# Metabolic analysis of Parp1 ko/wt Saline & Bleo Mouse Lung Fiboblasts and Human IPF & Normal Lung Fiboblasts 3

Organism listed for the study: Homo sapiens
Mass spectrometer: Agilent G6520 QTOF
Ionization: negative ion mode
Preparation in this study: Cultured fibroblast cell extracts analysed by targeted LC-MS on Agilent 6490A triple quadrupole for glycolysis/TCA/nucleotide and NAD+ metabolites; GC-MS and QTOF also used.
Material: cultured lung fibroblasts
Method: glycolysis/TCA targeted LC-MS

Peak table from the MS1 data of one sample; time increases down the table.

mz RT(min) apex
174.952 15.96 9.8e2
121.031 15.97 1.1e3
287.910 15.97 9.0e2
305.026 15.99 5.1e2
1005.971 16.01 9.7e2
227.202 16.01 8.6e2
197.808 16.01 8.5e2
270.941 16.01 7.7e2
366.886 16.01 6.6e2
174.987 16.01 6.1e2
909.053 16.01 5.2e2
281.250 16.02 6.7e2
241.217 16.06 1.0e3
171.104 16.06 6.3e2
223.021 16.06 5.9e2
161.841 16.06 5.2e2
263.055 16.07 6.1e2
269.246 16.09 6.0e2
299.002 16.09 5.8e2
173.957 16.11 9.2e2
728.991 16.11 6.3e2
129.090 16.11 5.7e2
196.903 16.11 5.5e2
136.934 16.12 9.9e2
274.047 16.12 7.8e2
332.914 16.12 6.0e2
581.952 16.12 5.6e2
314.903 16.12 4.9e2
241.211 16.14 1.0e3
234.919 16.16 1.1e3
270.935 16.16 8.3e2
272.882 16.16 6.1e2
208.070 16.17 6.6e2
250.981 16.17 6.2e2
209.065 16.17 5.1e2
433.290 16.21 5.5e2
187.099 16.21 4.8e2
209.930 16.22 1.1e3
233.921 16.22 1.0e3
513.292 16.22 5.2e2
939.994 16.22 4.8e2
299.001 16.24 6.7e2
212.928 16.26 6.6e2
259.920 16.26 4.9e2
325.018 16.27 9.0e2
447.260 16.27 8.6e2
272.881 16.27 7.7e2
497.288 16.27 7.3e2
235.181 16.27 6.8e2
257.818 16.27 6.4e2
253.217 16.27 5.9e2
488.961 16.27 5.3e2
438.963 16.27 5.0e2
379.215 16.29 6.6e2
255.820 16.31 7.8e2
311.165 16.31 5.9e2
155.948 16.31 5.1e2
173.955 16.32 9.4e2
176.042 16.34 7.5e2
339.031 16.34 6.5e2
223.023 16.34 6.1e2
116.971 16.35 9.1e2
489.278 16.35 6.7e2
161.840 16.35 5.6e2
305.020 16.35 5.4e2
311.910 16.35 5.0e2
994.028 16.35 5.0e2
379.213 16.39 6.0e2
195.903 16.40 6.0e2
307.073 16.40 5.1e2
311.170 16.42 6.6e2
287.913 16.44 1.0e3
155.945 16.44 5.9e2
263.053 16.45 8.0e2
176.895 16.45 5.6e2
327.016 16.45 5.3e2
431.221 16.45 5.0e2
174.952 16.47 8.5e2
197.807 16.47 7.2e2
332.916 16.47 6.7e2
116.928 16.47 5.2e2
255.823 16.47 4.9e2
270.939 16.49 9.4e2
272.884 16.49 8.9e2
287.909 16.49 7.6e2
581.958 16.49 6.7e2
331.918 16.49 5.1e2
882.016 16.49 5.1e2
160.841 16.49 4.9e2
693.964 16.52 6.2e2
489.286 16.52 5.4e2
1008.003 16.52 5.0e2
1080.007 16.55 7.2e2
305.021 16.55 5.0e2
129.091 16.57 6.8e2
581.963 16.57 6.6e2
214.915 16.57 5.8e2
909.054 16.57 4.8e2
299.005 16.59 7.7e2
515.283 16.59 6.1e2
177.037 16.59 4.9e2
171.138 16.62 8.5e2
661.369 16.62 4.8e2
193.053 16.64 8.5e2
195.905 16.64 7.5e2
116.926 16.64 5.7e2
263.052 16.67 7.6e2
195.811 16.67 6.2e2
176.894 16.67 5.4e2
135.893 16.69 6.7e2
311.905 16.69 5.4e2
310.898 16.70 8.5e2
856.981 16.70 8.1e2
663.354 16.70 6.2e2
503.271 16.70 5.7e2
1007.990 16.72 6.1e2
329.027 16.74 1.0e3
332.913 16.74 7.9e2
581.961 16.74 6.9e2
211.931 16.74 5.4e2
235.179 16.75 7.3e2
188.054 16.75 6.8e2
366.884 16.75 6.3e2
272.880 16.77 8.1e2
882.020 16.77 6.1e2
121.031 16.79 7.9e2
250.980 16.79 6.3e2
314.906 16.79 6.0e2
271.084 16.79 5.2e2
192.957 16.80 6.4e2
501.263 16.80 5.9e2
663.356 16.82 5.2e2
288.966 16.84 8.8e2
305.024 16.84 6.5e2
130.049 16.84 5.1e2
116.928 16.84 4.9e2
227.200 16.85 9.2e2
208.071 16.85 6.9e2
219.843 16.85 6.2e2
274.054 16.85 6.1e2
187.096 16.87 1.1e3
982.310 16.87 9.2e2
196.902 16.87 7.7e2
173.076 16.87 7.5e2
235.045 16.87 5.2e2
257.818 16.89 7.2e2
270.938 16.89 6.5e2
311.910 16.89 5.2e2
292.892 16.90 9.6e2
199.805 16.90 5.0e2
488.287 16.92 5.6e2
489.280 16.93 6.5e2
503.269 16.93 4.9e2
234.920 16.95 1.1e3
364.887 16.95 8.2e2
263.053 16.95 6.2e2
274.049 16.95 5.9e2
193.054 16.97 9.8e2
171.135 16.97 8.1e2
310.904 16.97 6.5e2
281.248 16.98 6.4e2
223.019 17.00 7.9e2
909.056 17.00 4.9e2
513.292 17.00 4.9e2
197.805 17.03 5.5e2
199.169 17.05 5.2e2
305.028 17.07 5.2e2
182.998 17.08 5.5e2
209.931 17.10 1.1e3
259.920 17.10 5.4e2
138.972 17.12 9.9e2
195.031 17.12 9.0e2
1034.997 17.12 5.1e2
233.927 17.13 9.2e2
299.000 17.13 7.5e2
235.180 17.13 7.3e2
176.897 17.13 6.0e2
311.167 17.15 9.3e2
116.970 17.17 8.8e2
265.041 17.17 7.0e2
270.938 17.17 6.6e2
248.045 17.17 6.3e2
728.993 17.17 4.8e2
272.885 17.20 1.0e3
121.034 17.20 9.5e2
96.963 17.20 9.3e2
171.100 17.20 9.1e2
435.080 17.20 5.6e2
1177.240 17.20 5.0e2
444.237 17.22 5.7e2
426.875 17.22 5.3e2
366.922 17.23 1.1e3
227.204 17.23 6.0e2
299.004 17.25 7.8e2
133.000 17.25 5.5e2
156.947 17.25 5.1e2
289.946 17.27 1.1e3
255.822 17.27 7.7e2
233.922 17.28 7.2e2
435.087 17.28 5.5e2
417.071 17.28 4.9e2
709.943 17.30 5.3e2
271.157 17.30 4.8e2
270.937 17.32 9.5e2
129.089 17.32 5.7e2
253.216 17.32 5.0e2
241.215 17.33 1.1e3
143.106 17.33 7.4e2
996.283 17.33 7.4e2
155.945 17.33 4.9e2
489.281 17.35 7.5e2
310.903 17.35 7.0e2
1080.002 17.35 4.9e2
503.279 17.35 4.9e2
129.092 17.37 7.0e2
250.979 17.37 4.9e2
211.933 17.38 7.2e2
192.960 17.38 6.5e2
195.907 17.38 6.4e2
227.201 17.40 8.6e2
470.255 17.40 7.0e2
433.291 17.40 6.0e2
284.266 17.42 1.0e3
978.973 17.42 1.0e3
882.027 17.42 9.8e2
693.971 17.42 7.4e2
177.040 17.42 6.5e2
292.889 17.42 5.8e2
339.028 17.42 5.4e2
1007.989 17.42 5.3e2
269.243 17.43 5.6e2
503.270 17.43 5.6e2
257.924 17.45 8.5e2
193.055 17.45 8.4e2
130.088 17.45 6.9e2
174.988 17.45 6.8e2
306.076 17.45 6.3e2
364.888 17.47 9.8e2
661.375 17.47 5.6e2
274.052 17.47 5.4e2
515.278 17.47 5.2e2
129.090 17.48 5.1e2
195.032 17.50 6.4e2
489.275 17.52 8.2e2
235.179 17.52 7.3e2
515.284 17.52 5.6e2
287.912 17.53 8.3e2
208.069 17.53 7.2e2
332.915 17.53 7.0e2
1080.010 17.53 6.6e2
981.710 17.53 5.1e2
346.053 17.53 4.9e2
310.897 17.55 7.6e2
263.054 17.55 6.6e2
306.072 17.55 6.2e2
211.928 17.55 5.4e2
259.916 17.55 5.1e2
182.859 17.56 5.2e2
162.892 17.60 5.8e2
258.836 17.61 1.0e3
257.828 17.61 9.9e2
983.259 17.61 5.5e2
155.948 17.61 4.9e2
112.936 17.63 9.7e2
260.838 17.63 6.8e2
281.245 17.63 6.2e2
178.858 17.63 5.6e2
489.283 17.63 4.9e2
180.856 17.65 1.1e3
635.355 17.65 8.3e2
235.181 17.65 7.5e2
581.960 17.65 6.1e2
259.014 17.65 5.3e2
287.914 17.66 6.4e2
325.016 17.68 9.4e2
252.839 17.68 6.2e2
268.900 17.68 5.1e2
171.101 17.70 8.5e2
256.834 17.70 7.8e2
325.021 17.71 7.8e2
310.901 17.71 7.3e2
223.023 17.71 7.2e2
136.892 17.73 1.1e3
241.217 17.73 9.4e2
248.044 17.75 9.2e2
314.902 17.75 6.7e2
255.825 17.75 6.2e2
195.809 17.75 5.9e2
313.905 17.75 4.9e2
212.928 17.76 7.2e2
661.373 17.76 5.1e2
155.945 17.78 6.9e2
332.911 17.80 7.7e2
197.808 17.80 7.0e2
989.006 17.80 4.8e2
270.942 17.81 7.1e2
235.177 17.81 6.9e2
470.258 17.81 6.0e2
259.918 17.81 4.9e2
209.067 17.83 5.5e2
255.820 17.86 8.6e2
257.820 17.86 6.7e2
311.170 17.86 4.8e2
470.252 17.88 9.4e2
284.265 17.88 9.1e2
121.032 17.88 7.3e2
329.925 17.90 5.1e2
248.040 17.91 7.3e2
160.841 17.91 6.4e2
270.935 17.93 5.7e2
513.297 17.95 6.5e2
199.169 17.95 5.9e2
287.913 17.96 9.4e2
211.931 17.96 7.0e2
274.048 17.96 6.6e2
306.078 17.98 4.9e2
305.020 18.00 1.0e3
227.200 18.00 8.4e2
958.239 18.00 8.3e2
223.021 18.00 8.0e2
444.237 18.00 6.3e2
276.930 18.00 5.8e2
177.038 18.00 5.8e2
219.845 18.00 5.2e2
281.248 18.01 7.1e2
529.286 18.01 5.4e2
310.900 18.03 6.8e2
250.982 18.03 5.6e2
171.103 18.08 9.5e2
241.214 18.08 8.5e2
332.915 18.08 6.6e2
259.922 18.08 6.0e2
174.055 18.08 5.1e2
709.939 18.08 4.9e2
313.903 18.10 5.5e2
311.167 18.10 5.4e2
314.906 18.11 8.8e2
132.995 18.11 5.2e2
661.367 18.11 5.0e2
193.054 18.13 8.9e2
1034.985 18.14 6.4e2
156.946 18.14 5.6e2
489.277 18.16 8.3e2
350.860 18.18 6.8e2
132.900 18.19 7.4e2
195.807 18.19 5.8e2
248.042 18.21 9.2e2
364.884 18.21 8.9e2
132.897 18.21 8.6e2
274.879 18.21 6.8e2
693.966 18.21 5.4e2
287.910 18.23 8.8e2
227.198 18.23 6.6e2
470.248 18.23 5.7e2
209.066 18.23 5.6e2
325.016 18.24 7.7e2
235.180 18.24 7.0e2
273.881 18.24 6.5e2
314.901 18.24 5.9e2
196.903 18.26 1.0e3
174.987 18.26 8.2e2
233.926 18.28 1.1e3
601.318 18.29 8.5e2
501.262 18.29 6.8e2
241.217 18.31 9.4e2
257.926 18.31 7.3e2
274.053 18.31 5.6e2
212.928 18.31 5.5e2
223.023 18.31 4.8e2
276.928 18.33 5.5e2
257.819 18.34 7.0e2
195.810 18.34 5.3e2
195.032 18.36 8.0e2
235.182 18.36 7.5e2
314.907 18.36 7.1e2
503.275 18.36 6.8e2
284.270 18.38 7.5e2
299.003 18.39 8.0e2
208.069 18.39 6.6e2
130.088 18.39 5.3e2
270.938 18.41 7.6e2
129.090 18.41 7.1e2
343.074 18.41 5.2e2
305.023 18.41 5.0e2
155.946 18.43 8.6e2
1010.025 18.43 4.8e2
364.893 18.44 9.3e2
248.044 18.46 7.2e2
366.888 18.46 6.4e2
227.198 18.48 5.7e2
219.846 18.48 5.2e2
284.264 18.53 1.0e3
195.902 18.53 7.6e2
983.779 18.53 4.9e2
755.982 18.54 1.1e3
961.006 18.54 1.0e3
1007.997 18.54 8.4e2
1080.013 18.54 8.0e2
314.904 18.54 8.0e2
305.249 18.54 7.0e2
